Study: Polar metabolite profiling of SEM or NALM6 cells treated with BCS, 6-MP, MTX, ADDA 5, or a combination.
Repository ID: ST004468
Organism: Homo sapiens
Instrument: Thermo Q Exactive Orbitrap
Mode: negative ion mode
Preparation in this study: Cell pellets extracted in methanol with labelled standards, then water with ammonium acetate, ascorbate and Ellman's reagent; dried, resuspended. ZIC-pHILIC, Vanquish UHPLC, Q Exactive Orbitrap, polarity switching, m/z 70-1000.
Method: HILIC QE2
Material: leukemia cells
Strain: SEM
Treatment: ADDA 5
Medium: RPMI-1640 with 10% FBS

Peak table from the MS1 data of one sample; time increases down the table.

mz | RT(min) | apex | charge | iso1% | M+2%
170.993 | 4.56 | 1.6e6 | - | - | -
154.049 | 4.56 | 1.5e6 | - | - | -
260.094 | 4.56 | 1.5e6 | - | - | -
126.987 | 4.56 | 1.3e6 | - | - | -
395.995 | 4.57 | 1.5e6 | - | - | -
364.992 | 4.57 | 9.0e5 | - | - | -
395.015 | 4.58 | 1.5e6 | - | - | -
108.004 | 4.58 | 1.4e6 | - | - | -
395.757 | 4.60 | 1.2e6 | - | - | -
198.015 | 4.63 | 1.9e6 | - | - | -
88.106 | 4.63 | 1.9e6 | - | - | -
202.014 | 4.63 | 1.7e6 | - | - | -
458.910 | 4.63 | 1.6e6 | - | - | -
229.999 | 4.65 | 1.9e6 | - | - | -
176.018 | 4.65 | 1.9e6 | - | - | -
394.916 | 4.67 | 1.5e6 | - | - | -
259.998 | 4.67 | 8.1e5 | - | - | -
812.923 | 4.68 | 1.7e6 | - | - | -
230.976 | 4.68 | 1.6e6 | - | - | -
258.015 | 4.68 | 1.4e6 | - | - | -
259.095 | 4.70 | 1.7e6 | - | - | -
258.019 | 4.70 | 2.1e6 | - | - | -
233.977 | 4.70 | 2.1e6 | - | - | -
88.106 | 4.70 | 1.8e6 | - | - | -
306.957 | 4.70 | 1.6e6 | - | - | -
257.947 | 4.72 | 1.9e6 | - | - | -
139.030 | 4.72 | 1.8e6 | - | - | -
152.986 | 4.75 | 2.0e6 | - | - | -
186.958 | 4.77 | 2.0e6 | - | - | -
156.002 | 4.80 | 1.8e6 | - | - | -
217.982 | 4.80 | 1.7e6 | - | - | -
260.094 | 4.80 | 1.4e6 | - | - | -
277.983 | 4.82 | 1.0e6 | - | - | -
303.984 | 4.82 | 8.8e5 | - | - | -
205.983 | 4.82 | 1.6e6 | - | - | -
286.971 | 4.82 | 1.5e6 | - | - | -
259.868 | 4.84 | 1.2e6 | - | - | -
261.224 | 4.86 | 9.9e5 | - | - | -
139.031 | 4.87 | 1.8e6 | - | - | -
275.012 | 4.87 | 1.5e6 | - | - | -
78.905 | 4.87 | 1.5e6 | - | - | -
309.993 | 4.87 | 1.4e6 | - | - | -
153.948 | 4.89 | 1.6e6 | - | - | -
175.976 | 4.89 | 1.5e6 | - | - | -
258.019 | 4.91 | 1.7e6 | - | - | -
261.990 | 4.94 | 1.8e6 | - | - | -
321.985 | 4.94 | 2.0e6 | - | - | -
263.992 | 4.94 | 1.3e6 | - | - | -
257.947 | 4.97 | 1.9e6 | - | - | -
139.031 | 4.99 | 2.0e6 | - | - | -
288.974 | 4.99 | 1.3e6 | - | - | -
140.052 | 5.01 | 1.9e6 | - | - | -
309.993 | 5.01 | 1.7e6 | - | - | -
258.015 | 5.03 | 1.6e6 | - | - | -
257.951 | 5.04 | 1.9e6 | - | - | -
260.095 | 5.04 | 1.6e6 | - | - | -
217.982 | 5.04 | 1.5e6 | - | - | -
154.048 | 5.04 | 1.4e6 | - | - | -
244.007 | 5.04 | 9.9e5 | - | - | -
108.004 | 5.06 | 1.8e6 | - | - | -
258.872 | 5.06 | 1.3e6 | - | - | -
257.943 | 5.11 | 1.9e6 | - | - | -
352.981 | 5.11 | 1.8e6 | - | - | -
257.935 | 5.11 | 1.7e6 | - | - | -
394.916 | 5.13 | 2.0e6 | - | - | -
231.996 | 5.13 | 1.2e6 | - | - | -
321.985 | 5.16 | 1.9e6 | - | - | -
257.947 | 5.18 | 1.9e6 | - | - | -
394.885 | 5.18 | 1.8e6 | - | - | -
259.097 | 5.23 | 1.8e6 | - | - | -
262.977 | 5.23 | 1.5e6 | - | - | -
176.019 | 5.25 | 2.1e6 | - | - | -
202.014 | 5.25 | 2.0e6 | - | - | -
78.906 | 5.25 | 1.6e6 | - | - | -
286.971 | 5.25 | 1.3e6 | - | - | -
288.974 | 5.28 | 1.4e6 | - | - | -
273.969 | 5.30 | 8.7e5 | - | - | -
88.106 | 5.30 | 2.1e6 | - | - | -
258.012 | 5.33 | 1.6e6 | - | - | -
230.003 | 5.33 | 1.3e6 | - | - | -
259.874 | 5.35 | 1.4e6 | - | - | -
257.943 | 5.35 | 1.8e6 | - | - | -
138.969 | 5.38 | 2.1e6 | - | - | -
258.023 | 5.38 | 1.8e6 | - | - | -
263.992 | 5.38 | 1.1e6 | - | - | -
246.969 | 5.42 | 6.0e5 | - | - | -
273.983 | 5.42 | 1.3e6 | - | - | -
200.984 | 5.47 | 1.9e6 | - | - | -
394.885 | 5.49 | 1.4e6 | - | - | -
82.996 | 5.50 | 1.5e6 | - | - | -
310.986 | 5.50 | 1.3e6 | - | - | -
139.031 | 5.54 | 2.0e6 | - | - | -
244.007 | 5.54 | 1.9e6 | - | - | -
151.995 | 5.54 | 1.8e6 | - | - | -
259.870 | 5.59 | 1.5e6 | - | - | -
259.095 | 5.62 | 1.6e6 | - | - | -
259.875 | 5.64 | 7.3e5 | - | - | -
257.947 | 5.66 | 1.8e6 | - | - | -
258.019 | 5.66 | 1.7e6 | - | - | -
82.996 | 5.66 | 1.5e6 | - | - | -
289.982 | 5.66 | 1.4e6 | - | - | -
395.763 | 5.66 | 1.1e6 | - | - | -
138.970 | 5.69 | 1.9e6 | - | - | -
151.995 | 5.69 | 1.8e6 | - | - | -
260.095 | 5.69 | 1.7e6 | - | - | -
382.966 | 5.69 | 1.4e6 | - | - | -
260.089 | 5.69 | 1.3e6 | - | - | -
310.987 | 5.71 | 1.8e6 | - | - | -
257.939 | 5.71 | 1.3e6 | - | - | -
88.107 | 5.74 | 2.0e6 | - | - | -
309.993 | 5.74 | 1.8e6 | - | - | -
259.963 | 5.74 | 1.8e6 | - | - | -
153.947 | 5.74 | 1.3e6 | - | - | -
286.971 | 5.74 | 1.2e6 | - | - | -
139.030 | 5.76 | 1.7e6 | - | - | -
261.224 | 5.78 | 8.6e5 | - | - | -
82.996 | 5.79 | 1.7e6 | - | - | -
257.930 | 5.79 | 1.6e6 | - | - | -
78.906 | 5.79 | 1.2e6 | - | - | -
416.947 | 5.79 | 1.0e6 | - | - | -
205.983 | 5.81 | 1.5e6 | - | - | -
178.988 | 5.81 | 1.3e6 | - | - | -
306.840 | 5.83 | 1.6e6 | - | - | -
381.981 | 5.83 | 6.0e5 | - | - | -
108.005 | 5.83 | 1.9e6 | - | - | -
156.002 | 5.83 | 1.5e6 | - | - | -
140.052 | 5.83 | 9.2e5 | - | - | -
246.006 | 5.83 | 8.8e5 | - | - | -
394.915 | 5.86 | 1.3e6 | - | - | -
339.083 | 5.86 | 1.2e6 | - | - | -
270.042 | 5.86 | 9.6e5 | - | - | -
184.962 | 5.86 | 9.3e5 | - | - | -
333.042 | 5.86 | 8.3e5 | - | - | -
263.971 | 5.86 | 7.4e5 | - | - | -
395.941 | 5.88 | 9.3e5 | - | - | -
379.978 | 5.88 | 1.7e6 | - | - | -
394.751 | 5.88 | 1.6e6 | - | - | -
155.977 | 5.88 | 8.4e5 | - | - | -
294.993 | 5.88 | 4.6e5 | - | - | -
245.977 | 5.88 | 4.4e5 | - | - | -
306.845 | 5.90 | 6.7e5 | - | - | -
89.024 | 5.91 | 2.0e6 | - | - | -
395.178 | 5.91 | 2.0e6 | 1 | 19 | -
183.000 | 5.91 | 1.5e6 | - | - | -
80.965 | 5.91 | 1.4e6 | - | - | -
139.999 | 5.91 | 1.2e6 | - | - | -
147.016 | 5.91 | 8.4e5 | - | - | -
199.991 | 5.91 | 8.1e5 | - | - | -
170.021 | 5.91 | 6.2e5 | - | - | -
192.031 | 5.91 | 5.4e5 | - | - | -
275.004 | 5.91 | 4.6e5 | - | - | -
94.981 | 5.93 | 2.0e6 | - | - | -
350.992 | 5.93 | 4.7e5 | - | - | -
286.920 | 5.95 | 5.4e5 | - | - | -
183.988 | 5.95 | 1.1e6 | - | - | -
395.995 | 5.95 | 9.2e5 | - | - | -
381.989 | 5.95 | 8.5e5 | - | - | -
378.970 | 5.95 | 7.9e5 | - | - | -
87.996 | 5.95 | 7.3e5 | - | - | -
245.030 | 5.95 | 5.3e5 | - | - | -
271.035 | 5.95 | 4.5e5 | - | - | -
443.095 | 5.95 | 4.5e5 | - | - | -
395.762 | 5.95 | 3.4e5 | - | - | -
625.951 | 5.97 | 7.4e5 | - | - | -
139.007 | 5.98 | 1.8e6 | - | - | -
123.016 | 5.98 | 1.7e6 | - | - | -
261.062 | 5.98 | 5.5e5 | - | - | -
309.993 | 5.98 | 4.5e5 | - | - | -
594.979 | 6.00 | 2.1e6 | - | - | -
165.998 | 6.00 | 1.6e6 | - | - | -
365.994 | 6.00 | 1.2e6 | - | - | -
259.970 | 6.00 | 1.1e6 | - | - | -
366.987 | 6.00 | 9.7e5 | - | - | -
233.977 | 6.00 | 7.9e5 | - | - | -
184.962 | 6.00 | 7.1e5 | - | - | -
306.962 | 6.00 | 6.8e5 | - | - | -
241.020 | 6.00 | 5.3e5 | - | - | -
372.958 | 6.00 | 4.7e5 | - | - | -
293.176 | 6.00 | 4.4e5 | - | - | -
321.001 | 6.00 | 4.0e5 | - | - | -
289.982 | 6.00 | 3.4e5 | - | - | -
593.982 | 6.02 | 5.9e5 | - | - | -
395.994 | 6.03 | 6.2e5 | - | - | -
369.002 | 6.03 | 4.9e5 | - | - | -
382.982 | 6.03 | 3.9e5 | - | - | -
182.996 | 6.05 | 1.9e6 | - | - | -
275.004 | 6.05 | 4.0e5 | - | - | -
306.841 | 6.05 | 3.3e5 | - | - | -
255.233 | 6.07 | 1.3e6 | - | - | -
257.873 | 6.08 | 1.9e6 | - | - | -
277.944 | 6.08 | 7.5e5 | - | - | -
321.985 | 6.08 | 6.4e5 | - | - | -
156.002 | 6.08 | 5.5e5 | - | - | -
207.983 | 6.08 | 5.1e5 | - | - | -
125.004 | 6.08 | 4.7e5 | - | - | -
198.986 | 6.08 | 4.5e5 | - | - | -
259.963 | 6.08 | 4.3e5 | - | - | -
167.989 | 6.08 | 3.8e5 | - | - | -
135.058 | 6.08 | 3.8e5 | - | - | -
426.954 | 6.08 | 3.4e5 | - | - | -
